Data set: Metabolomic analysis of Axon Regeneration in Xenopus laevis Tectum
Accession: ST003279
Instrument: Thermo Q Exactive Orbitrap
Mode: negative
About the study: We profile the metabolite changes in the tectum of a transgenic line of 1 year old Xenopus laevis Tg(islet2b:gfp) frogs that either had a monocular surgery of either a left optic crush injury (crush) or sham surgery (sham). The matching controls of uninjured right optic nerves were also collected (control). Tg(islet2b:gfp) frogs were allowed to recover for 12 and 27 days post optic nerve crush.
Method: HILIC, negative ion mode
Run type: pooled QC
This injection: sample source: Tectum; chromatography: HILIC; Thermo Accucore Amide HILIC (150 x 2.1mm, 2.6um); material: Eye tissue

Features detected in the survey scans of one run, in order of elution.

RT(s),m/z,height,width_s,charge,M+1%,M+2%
587,189.9311,1.9e5,62,-,-,-
587,220.8530,1.3e5,6,-,-,-
587,240.9109,1.1e5,6,-,-,-
587,192.9284,1.0e5,9,-,-,-
587,188.9326,9.9e4,17,-,-,-
587,222.8502,9.0e4,7,-,-,-
587,245.9474,5.7e4,8,-,-,-
587,254.9267,4.9e4,8,-,-,-
588,170.8326,8.0e5,24,1,5,50
588,208.0644,7.7e5,8,-,-,-
588,105.9593,7.4e5,4,-,-,-
588,168.8356,5.2e5,57,-,-,-
588,210.0615,2.3e5,8,1,12,-
588,235.0836,2.0e5,8,1,11,-
588,174.8283,1.9e5,57,-,-,-
588,256.0497,1.5e5,8,-,-,-
588,135.9700,1.4e5,16,-,-,-
588,174.8266,9.7e4,20,1,12,-
589,208.9343,4.1e5,4,-,-,-
590,83.0238,2.9e5,4,-,-,-
590,109.0396,1.9e5,7,-,-,-
590,117.9276,1.4e5,20,-,-,-
590,123.0554,4.8e4,8,-,-,-
591,134.8937,6.4e5,5,-,-,-
591,107.0240,1.1e5,9,-,-,-
591,122.0349,1.0e5,7,-,-,-
591,134.0350,8.4e4,10,-,-,-
591,135.8938,7.8e4,5,-,-,-
591,145.0511,7.8e4,13,-,-,-
591,132.0557,6.9e4,13,-,-,-
591,125.0346,6.5e4,12,-,-,-
591,120.0557,6.4e4,13,-,-,-
591,138.0663,4.9e4,8,-,-,-
591,150.8887,4.9e4,9,-,-,-
592,206.9442,1.1e5,27,-,-,-
593,101.0232,9.1e4,5,-,-,-
594,135.0749,3.3e5,12,-,-,-
594,102.9557,1.1e5,7,-,-,-
595,130.9563,1.6e5,25,-,-,-
595,193.9263,8.9e4,24,-,-,-
